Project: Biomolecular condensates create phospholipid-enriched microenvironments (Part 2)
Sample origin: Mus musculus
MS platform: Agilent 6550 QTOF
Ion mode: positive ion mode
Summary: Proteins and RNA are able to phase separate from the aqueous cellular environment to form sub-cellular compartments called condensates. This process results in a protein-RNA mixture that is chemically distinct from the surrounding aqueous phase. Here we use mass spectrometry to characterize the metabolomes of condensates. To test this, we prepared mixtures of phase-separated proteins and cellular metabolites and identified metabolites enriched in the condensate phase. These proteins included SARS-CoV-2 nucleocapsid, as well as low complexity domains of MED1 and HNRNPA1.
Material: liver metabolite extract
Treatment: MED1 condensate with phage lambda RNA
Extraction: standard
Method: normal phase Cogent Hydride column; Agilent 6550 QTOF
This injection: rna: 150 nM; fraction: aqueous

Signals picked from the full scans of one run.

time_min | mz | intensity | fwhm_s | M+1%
0.91 | 502.3 | 1.2e4 | 5 | -
0.91 | 470.4 | 1.1e4 | 28 | -
0.91 | 326.2 | 1.1e4 | 41 | -
0.91 | 422.4 | 1.1e4 | 4 | -
0.91 | 345.3 | 1.0e4 | 12 | -
0.91 | 451.4 | 1.0e4 | 24 | -
0.91 | 451.4 | 8.7e3 | 12 | -
0.93 | 316.2 | 3.4e4 | 23 | -
0.93 | 416.3 | 2.5e4 | 25 | -
0.93 | 329.2 | 2.3e4 | 42 | -
0.93 | 395.3 | 2.2e4 | 27 | -
0.93 | 460.3 | 1.9e4 | 10 | -
0.93 | 427.4 | 1.9e4 | 14 | -
0.93 | 453.4 | 1.7e4 | 42 | -
0.93 | 444.4 | 1.6e4 | 12 | -
0.93 | 466.4 | 1.6e4 | 6 | -
0.93 | 372.2 | 1.5e4 | 42 | -
0.93 | 441.4 | 1.5e4 | 14 | -
0.93 | 302.2 | 1.4e4 | 30 | -
0.93 | 348.2 | 1.4e4 | 27 | -
0.93 | 364.3 | 1.3e4 | 8 | -
0.93 | 468.4 | 1.3e4 | 44 | -
0.93 | 467.4 | 1.2e4 | 39 | -
0.93 | 418.2 | 1.0e4 | 27 | -
0.95 | 424.4 | 3.7e4 | 9 | -
0.95 | 452.4 | 2.7e4 | 11 | -
0.95 | 227.1 | 2.5e4 | 41 | -
0.95 | 380.3 | 2.4e4 | 11 | -
0.95 | 425.4 | 2.3e4 | 42 | -
0.95 | 281.2 | 2.3e4 | 13 | -
0.95 | 425.4 | 2.1e4 | 42 | -
0.95 | 408.4 | 2.0e4 | 20 | -
0.95 | 413.4 | 2.0e4 | 19 | -
0.95 | 439.4 | 2.0e4 | 42 | -
0.95 | 279.2 | 1.8e4 | 13 | -
0.95 | 412.4 | 1.8e4 | 35 | -
0.95 | 270.2 | 1.8e4 | 31 | -
0.95 | 349.2 | 1.5e4 | 7 | -
0.95 | 335.3 | 1.4e4 | 8 | -
0.95 | 207.1 | 1.3e4 | 36 | -
0.95 | 239.1 | 1.3e4 | 42 | -
0.95 | 354.3 | 1.3e4 | 41 | -
0.95 | 382.3 | 1.1e4 | 29 | -
0.95 | 472.4 | 1.1e4 | 41 | -
0.95 | 127.1 | 1.0e4 | 29 | -
0.95 | 226.2 | 1.0e4 | 20 | -
0.95 | 352.2 | 9.3e3 | 18 | -
0.96 | 167.1 | 3.4e4 | 8 | -
0.96 | 367.3 | 3.4e4 | 32 | -
0.96 | 253.2 | 3.2e4 | 41 | 28
0.96 | 381.3 | 3.1e4 | 42 | 30
0.96 | 183.1 | 2.9e4 | 41 | -
0.96 | 482.4 | 2.9e4 | 30 | 41
0.96 | 97.1 | 2.7e4 | 41 | -
0.96 | 270.2 | 2.6e4 | 16 | -
0.96 | 510.4 | 2.4e4 | 6 | -
0.96 | 414.4 | 2.4e4 | 14 | -
0.96 | 343.2 | 2.1e4 | 27 | -
0.96 | 139.1 | 2.1e4 | 39 | -
0.96 | 428.4 | 2.0e4 | 11 | -
0.96 | 381.4 | 1.9e4 | 42 | -
0.96 | 311.2 | 1.8e4 | 41 | -
0.96 | 121.1 | 1.7e4 | 41 | -
0.96 | 139.1 | 1.7e4 | 42 | -
0.96 | 258.2 | 1.7e4 | 41 | -
0.96 | 423.4 | 1.4e4 | 41 | -
0.96 | 337.3 | 1.4e4 | 39 | -
0.96 | 481.5 | 1.3e4 | 10 | -
0.96 | 331.2 | 1.3e4 | 21 | -
0.96 | 337.2 | 1.3e4 | 41 | -
0.96 | 497.4 | 1.3e4 | 7 | -
0.96 | 495.5 | 1.2e4 | 36 | -
0.96 | 423.4 | 1.2e4 | 38 | -
0.96 | 365.3 | 1.2e4 | 19 | -
0.96 | 399.3 | 1.1e4 | 24 | -
0.96 | 373.3 | 1.1e4 | 18 | -
0.96 | 359.3 | 1.1e4 | 17 | -
0.96 | 455.4 | 1.1e4 | 34 | -
0.96 | 509.5 | 1.0e4 | 26 | -
0.96 | 319.2 | 1.0e4 | 16 | -
0.96 | 224.1 | 9.4e3 | 29 | -
0.96 | 484.4 | 9.0e3 | 22 | -
0.98 | 540.4 | 3.0e4 | 6 | -
0.98 | 385.3 | 2.9e4 | 28 | -
0.98 | 526.4 | 2.5e4 | 39 | -
0.98 | 399.3 | 2.3e4 | 31 | -
0.98 | 295.2 | 2.3e4 | 40 | -
0.98 | 554.5 | 2.2e4 | 4 | -
0.98 | 193.1 | 1.8e4 | 42 | -
0.98 | 469.4 | 1.7e4 | 9 | -
0.98 | 309.2 | 1.7e4 | 42 | -
0.98 | 323.3 | 1.6e4 | 28 | -
0.98 | 365.3 | 1.4e4 | 20 | -
0.98 | 440.4 | 1.3e4 | 16 | -
0.98 | 331.3 | 1.2e4 | 13 | -
0.98 | 147.1 | 1.1e4 | 25 | -
0.98 | 351.3 | 1.1e4 | 41 | -
0.98 | 465.5 | 8.5e3 | 6 | -
1.00 | 239.2 | 3.6e4 | 42 | -
1.00 | 556.4 | 3.3e4 | 5 | -
1.00 | 582.3 | 2.8e4 | 6 | -
1.00 | 584.5 | 2.5e4 | 5 | -
1.00 | 518.3 | 2.5e4 | 6 | -
1.00 | 377.2 | 2.4e4 | 6 | -
1.00 | 265.2 | 2.0e4 | 13 | -
1.00 | 256.2 | 1.8e4 | 34 | -
1.00 | 111.1 | 1.6e4 | 42 | -
1.00 | 209.1 | 1.4e4 | 45 | -
1.00 | 311.2 | 1.4e4 | 42 | -
1.00 | 340.3 | 1.1e4 | 41 | -
1.00 | 379.3 | 8.0e3 | 14 | -
1.01 | 600.5 | 2.4e4 | 5 | -
1.01 | 903.4 | 2.3e4 | 11 | 60
1.01 | 430.4 | 2.3e4 | 42 | -
1.01 | 570.5 | 2.2e4 | 36 | -
1.01 | 395.4 | 1.9e4 | 18 | -
1.01 | 361.2 | 1.8e4 | 22 | -
1.01 | 119.1 | 1.6e4 | 41 | -
1.01 | 614.5 | 1.6e4 | 41 | -
1.01 | 379.2 | 1.4e4 | 17 | -
1.01 | 390.3 | 1.3e4 | 39 | -
1.01 | 221.2 | 1.3e4 | 28 | -
1.01 | 404.3 | 1.2e4 | 34 | -
1.01 | 226.2 | 9.5e3 | 30 | -
1.03 | 302.2 | 3.6e4 | 27 | -
1.03 | 433.2 | 1.7e4 | 39 | -
1.03 | 275.2 | 1.4e4 | 38 | -
1.05 | 385.3 | 2.5e4 | 13 | -
1.05 | 100.1 | 1.4e4 | 42 | -
1.05 | 186.1 | 1.2e4 | 35 | -
1.05 | 149.1 | 9.8e3 | 20 | -
1.05 | 208.1 | 9.6e3 | 27 | -
1.05 | 249.2 | 8.6e3 | 13 | -
1.06 | 954.1 | 1.3e4 | 8 | -
1.06 | 639.1 | 1.2e4 | 8 | -
1.06 | 523.5 | 8.8e3 | 25 | -
1.08 | 901.2 | 2.7e4 | 14 | 37
1.08 | 428.4 | 1.8e4 | 5 | -
1.08 | 610.1 | 1.7e4 | 13 | -
1.08 | 328.3 | 1.4e4 | 25 | -
1.08 | 290.2 | 1.3e4 | 42 | -
1.08 | 650.1 | 1.3e4 | 13 | -
1.08 | 142.1 | 1.3e4 | 39 | -
1.08 | 662.1 | 1.1e4 | 13 | -
1.08 | 110.1 | 1.0e4 | 8 | -
1.09 | 185.1 | 2.6e4 | 41 | -
1.09 | 354.2 | 1.9e4 | 42 | -
1.09 | 231.2 | 1.2e4 | 41 | -
1.09 | 167.1 | 7.7e3 | 5 | -
1.11 | 165.1 | 1.8e4 | 41 | -
1.11 | 279.2 | 1.7e4 | 7 | -
1.11 | 348.2 | 1.4e4 | 13 | -
1.11 | 177.1 | 1.0e4 | 35 | -
1.11 | 212.1 | 8.3e3 | 13 | -
1.13 | 386.3 | 3.2e4 | 39 | -
1.13 | 400.3 | 3.0e4 | 43 | -
1.13 | 315.2 | 2.8e4 | 41 | -
1.13 | 155.1 | 2.1e4 | 21 | -
1.13 | 215.2 | 1.6e4 | 42 | -
1.13 | 141.1 | 1.6e4 | 42 | -
1.13 | 386.3 | 1.4e4 | 41 | -
1.13 | 133.1 | 1.4e4 | 42 | -
1.13 | 481.5 | 1.3e4 | 7 | -
1.13 | 437.4 | 1.1e4 | 36 | -
1.13 | 149.1 | 1.1e4 | 35 | -
1.13 | 400.4 | 1.0e4 | 15 | -
1.13 | 345.3 | 1.0e4 | 13 | -
1.13 | 676.1 | 9.0e3 | 7 | -
1.13 | 393.4 | 8.2e3 | 13 | -
1.15 | 302.2 | 3.8e4 | 14 | 23
1.15 | 356.3 | 3.7e4 | 42 | -
1.15 | 288.2 | 3.5e4 | 38 | 25
1.15 | 318.2 | 3.3e4 | 39 | -
1.15 | 402.3 | 3.3e4 | 42 | 29
1.15 | 215.1 | 3.2e4 | 41 | -
1.15 | 273.2 | 3.0e4 | 41 | -
1.15 | 270.2 | 2.7e4 | 8 | -
1.15 | 199.1 | 2.6e4 | 40 | -
1.15 | 229.2 | 2.5e4 | 42 | -
1.15 | 398.4 | 2.5e4 | 42 | -
1.15 | 202.1 | 2.5e4 | 12 | -
1.15 | 531.3 | 2.4e4 | 10 | -
1.15 | 153.1 | 2.2e4 | 42 | -
1.15 | 399.3 | 2.2e4 | 9 | -
1.15 | 213.1 | 2.2e4 | 41 | -
1.15 | 244.2 | 1.6e4 | 41 | -
1.15 | 171.1 | 1.6e4 | 41 | -
1.15 | 362.3 | 1.5e4 | 41 | -
1.15 | 334.2 | 1.5e4 | 23 | -
1.15 | 218.1 | 1.5e4 | 40 | -
1.15 | 456.4 | 1.3e4 | 42 | -
1.15 | 166.1 | 1.3e4 | 41 | -
1.15 | 356.4 | 1.3e4 | 25 | -
1.15 | 365.3 | 1.3e4 | 10 | -
1.15 | 347.3 | 1.2e4 | 16 | -
1.15 | 359.3 | 1.2e4 | 12 | -
1.15 | 249.1 | 1.1e4 | 23 | -
1.15 | 418.3 | 1.0e4 | 10 | -
1.15 | 157.1 | 1.0e4 | 10 | -
1.15 | 384.4 | 9.4e3 | 23 | -
1.15 | 191.1 | 7.9e3 | 12 | -
1.16 | 353.3 | 3.7e4 | 31 | -
1.16 | 258.2 | 3.3e4 | 41 | -
1.16 | 301.2 | 3.2e4 | 41 | 34
1.16 | 216.2 | 3.2e4 | 23 | -
1.16 | 197.1 | 3.0e4 | 41 | -
1.16 | 251.2 | 2.6e4 | 23 | -
1.16 | 439.4 | 2.0e4 | 41 | -
1.16 | 453.4 | 1.7e4 | 40 | -
1.16 | 201.2 | 1.2e4 | 23 | -
1.16 | 188.1 | 1.2e4 | 40 | -
1.16 | 143.1 | 1.0e4 | 29 | -
1.16 | 306.2 | 9.2e3 | 22 | -
1.16 | 414.4 | 8.1e3 | 8 | -
1.18 | 287.2 | 3.7e4 | 41 | 26
1.18 | 384.0 | 3.4e4 | 13 | -
1.18 | 230.2 | 3.3e4 | 35 | -
1.18 | 244.2 | 3.2e4 | 40 | -
1.18 | 370.3 | 3.2e4 | 42 | -
1.18 | 95.1 | 3.2e4 | 42 | -
1.18 | 267.2 | 2.8e4 | 42 | -
1.18 | 197.2 | 2.7e4 | 41 | -
1.18 | 384.3 | 2.6e4 | 42 | -
1.18 | 169.1 | 2.6e4 | 41 | -
1.18 | 109.1 | 2.6e4 | 33 | -
1.18 | 298.2 | 2.1e4 | 41 | -
1.18 | 482.4 | 1.9e4 | 33 | -
1.18 | 427.4 | 1.9e4 | 7 | -
1.18 | 159.1 | 1.7e4 | 41 | -
1.18 | 312.3 | 1.5e4 | 41 | -
1.18 | 496.4 | 1.3e4 | 31 | -
1.18 | 153.1 | 1.2e4 | 8 | -
1.18 | 157.1 | 1.0e4 | 12 | -
1.18 | 240.2 | 9.6e3 | 35 | -
1.18 | 163.1 | 9.5e3 | 15 | -
1.18 | 277.2 | 9.5e3 | 26 | -
1.18 | 186.1 | 9.0e3 | 12 | -
1.18 | 496.5 | 8.5e3 | 12 | -
1.18 | 465.4 | 8.1e3 | 8 | -
1.20 | 369.3 | 3.8e4 | 42 | 32
1.20 | 388.3 | 3.7e4 | 18 | 28
1.20 | 211.1 | 3.6e4 | 41 | -
1.20 | 273.2 | 3.6e4 | 40 | -
1.20 | 253.2 | 3.5e4 | 41 | 25
1.20 | 274.2 | 3.0e4 | 41 | -
1.20 | 232.2 | 2.8e4 | 41 | -
1.20 | 414.4 | 2.5e4 | 13 | -
1.20 | 137.1 | 2.5e4 | 9 | -
1.20 | 304.2 | 2.3e4 | 29 | -
1.20 | 367.4 | 2.1e4 | 10 | -
1.20 | 241.1 | 2.1e4 | 41 | -
1.20 | 183.1 | 2.0e4 | 40 | -
1.20 | 265.1 | 1.9e4 | 40 | -
1.20 | 335.2 | 1.7e4 | 27 | -
1.20 | 326.3 | 1.6e4 | 41 | -
1.20 | 337.3 | 1.6e4 | 42 | -
1.20 | 290.2 | 1.5e4 | 39 | -
1.20 | 440.4 | 1.5e4 | 14 | -
1.20 | 123.1 | 1.5e4 | 41 | -
1.20 | 358.3 | 1.4e4 | 32 | -
1.20 | 320.2 | 1.4e4 | 38 | -
1.20 | 267.2 | 1.4e4 | 41 | -
1.20 | 441.4 | 1.4e4 | 9 | -
1.20 | 214.1 | 1.3e4 | 41 | -
1.20 | 163.1 | 1.2e4 | 36 | -
1.20 | 437.4 | 1.2e4 | 31 | -
1.20 | 292.2 | 1.2e4 | 23 | -
1.20 | 482.5 | 1.2e4 | 9 | -
1.20 | 510.5 | 1.0e4 | 20 | -
1.20 | 319.2 | 9.9e3 | 12 | -
1.20 | 401.3 | 9.4e3 | 22 | -
1.20 | 113.1 | 8.8e3 | 4 | -
1.20 | 426.4 | 8.2e3 | 7 | -
1.20 | 296.3 | 7.9e3 | 9 | -
1.21 | 167.1 | 3.6e4 | 14 | -
1.21 | 259.2 | 3.4e4 | 41 | -
1.21 | 239.2 | 3.2e4 | 41 | -
1.21 | 225.2 | 3.2e4 | 11 | -
1.21 | 339.3 | 3.0e4 | 37 | -
1.21 | 385.3 | 3.0e4 | 12 | 35
1.21 | 211.2 | 2.9e4 | 41 | -
1.21 | 353.3 | 2.9e4 | 13 | -
1.21 | 111.0 | 2.9e4 | 41 | -
1.21 | 397.4 | 2.7e4 | 42 | 33
1.21 | 367.3 | 2.7e4 | 16 | 33
1.21 | 259.2 | 2.6e4 | 42 | -
1.21 | 397.3 | 2.5e4 | 42 | 37
1.21 | 179.1 | 2.3e4 | 41 | -
1.21 | 281.2 | 2.2e4 | 12 | -
1.21 | 413.4 | 2.1e4 | 10 | -
1.21 | 314.2 | 1.8e4 | 41 | -
1.21 | 426.4 | 1.8e4 | 24 | -
1.21 | 467.4 | 1.6e4 | 34 | -
1.21 | 237.1 | 1.6e4 | 41 | -
1.21 | 323.3 | 1.6e4 | 26 | -
1.21 | 245.2 | 1.5e4 | 11 | -
1.21 | 274.2 | 1.5e4 | 43 | -
1.21 | 228.2 | 1.5e4 | 42 | -
1.21 | 260.2 | 1.4e4 | 39 | -
1.21 | 409.4 | 1.3e4 | 42 | -
1.21 | 169.1 | 1.3e4 | 41 | -
1.21 | 351.3 | 1.2e4 | 36 | -
1.21 | 115.1 | 1.1e4 | 34 | -
1.21 | 451.5 | 1.0e4 | 7 | -
1.21 | 107.1 | 9.9e3 | 25 | -
1.21 | 363.3 | 9.6e3 | 15 | -
1.21 | 207.2 | 8.7e3 | 11 | -
1.21 | 161.1 | 8.7e3 | 21 | -
1.21 | 183.2 | 8.4e3 | 10 | -
1.23 | 225.1 | 3.5e4 | 8 | -
1.23 | 345.1 | 3.3e4 | 14 | -
1.23 | 386.3 | 3.3e4 | 8 | -
1.23 | 411.4 | 2.7e4 | 42 | -
1.23 | 237.2 | 2.7e4 | 41 | -
1.23 | 267.2 | 2.6e4 | 41 | -
1.23 | 399.3 | 2.5e4 | 5 | -
1.23 | 265.2 | 2.0e4 | 4 | -
1.23 | 151.1 | 1.5e4 | 10 | -
1.23 | 458.4 | 1.5e4 | 42 | -
1.23 | 253.1 | 1.4e4 | 42 | -
1.23 | 179.1 | 1.2e4 | 39 | -
1.23 | 155.1 | 1.1e4 | 41 | -
1.23 | 479.5 | 9.4e3 | 9 | -
1.24 | 500.3 | 2.1e4 | 13 | -
1.26 | 1084.9 | 2.8e4 | 10 | 63
1.26 | 907.3 | 2.8e4 | 4 | 53
1.26 | 1056.8 | 2.4e4 | 9 | 68
1.26 | 1070.8 | 1.9e4 | 9 | 70
1.26 | 1098.9 | 1.3e4 | 9 | -
1.26 | 900.4 | 1.2e4 | 4 | -
1.26 | 742.6 | 9.7e3 | 6 | -
1.28 | 773.6 | 2.4e4 | 8 | 62
1.28 | 739.4 | 1.9e4 | 5 | -
1.28 | 918.4 | 1.6e4 | 6 | -
1.28 | 644.5 | 1.5e4 | 8 | 41
1.28 | 511.4 | 9.2e3 | 7 | -
1.29 | 1337.1 | 1.8e4 | 4 | -
1.31 | 1342.9 | 3.8e4 | 5 | 102
1.31 | 1201.4 | 7.0e3 | 4 | -
1.33 | 586.4 | 2.3e4 | 6 | -
1.33 | 607.4 | 1.5e4 | 5 | -
1.33 | 630.5 | 1.1e4 | 7 | -
1.33 | 679.4 | 1.1e4 | 4 | -
1.33 | 557.4 | 9.3e3 | 4 | -
1.33 | 600.5 | 6.7e3 | 5 | -
1.34 | 708.5 | 3.5e4 | 8 | 47
1.34 | 419.3 | 3.3e4 | 6 | -
1.34 | 923.3 | 2.4e4 | 9 | 59
1.34 | 930.3 | 2.0e4 | 22 | 49
1.34 | 569.4 | 1.6e4 | 4 | -
1.34 | 770.6 | 1.4e4 | 8 | -
1.34 | 1112.9 | 1.1e4 | 9 | -
1.34 | 363.3 | 1.1e4 | 5 | -
1.34 | 335.3 | 1.1e4 | 4 | -
1.34 | 442.4 | 1.0e4 | 4 | -
1.34 | 569.3 | 1.0e4 | 4 | -
1.34 | 219.2 | 9.5e3 | 7 | -
1.36 | 353.3 | 2.9e4 | 6 | -
1.36 | 325.3 | 2.4e4 | 5 | -
1.36 | 414.4 | 1.8e4 | 4 | -
1.36 | 369.3 | 1.7e4 | 5 | -
1.36 | 583.4 | 1.7e4 | 5 | -
1.36 | 403.3 | 1.6e4 | 4 | -
1.36 | 332.2 | 1.6e4 | 5 | -
1.36 | 423.4 | 1.4e4 | 4 | -
1.36 | 409.4 | 1.4e4 | 4 | -
1.36 | 428.4 | 1.4e4 | 4 | -
1.36 | 426.4 | 1.3e4 | 4 | -
1.36 | 1152.4 | 1.3e4 | 8 | 61
1.36 | 365.3 | 9.9e3 | 4 | -
1.36 | 335.2 | 9.8e3 | 4 | -
1.36 | 713.3 | 9.8e3 | 6 | -
1.36 | 412.4 | 9.3e3 | 4 | -
1.36 | 574.5 | 7.5e3 | 5 | -
1.38 | 311.3 | 3.2e4 | 11 | -
1.38 | 561.5 | 2.8e4 | 4 | -
1.38 | 281.2 | 2.8e4 | 11 | -
1.38 | 91.1 | 2.7e4 | 11 | -
1.38 | 279.2 | 2.7e4 | 5 | -
1.38 | 314.3 | 2.6e4 | 4 | -
1.38 | 381.3 | 2.6e4 | 5 | -
1.38 | 342.3 | 2.6e4 | 4 | -
1.38 | 358.3 | 2.3e4 | 4 | -
1.38 | 367.3 | 2.2e4 | 5 | -
1.38 | 223.2 | 1.8e4 | 11 | -
1.38 | 384.3 | 1.7e4 | 5 | -
1.38 | 263.2 | 1.7e4 | 4 | -
1.38 | 351.2 | 1.6e4 | 5 | -
1.38 | 309.2 | 1.6e4 | 5 | -
1.38 | 309.3 | 1.5e4 | 4 | -
1.38 | 265.2 | 1.4e4 | 4 | -
1.38 | 472.3 | 1.2e4 | 4 | -
1.38 | 428.3 | 9.5e3 | 5 | -
1.38 | 335.3 | 9.4e3 | 4 | -
1.38 | 437.4 | 7.5e3 | 4 | -
1.38 | 467.4 | 7.5e3 | 4 | -
1.39 | 325.2 | 3.5e4 | 6 | -
1.39 | 467.3 | 3.3e4 | 4 | -
1.39 | 171.1 | 3.1e4 | 10 | -
1.39 | 149.1 | 2.7e4 | 11 | -
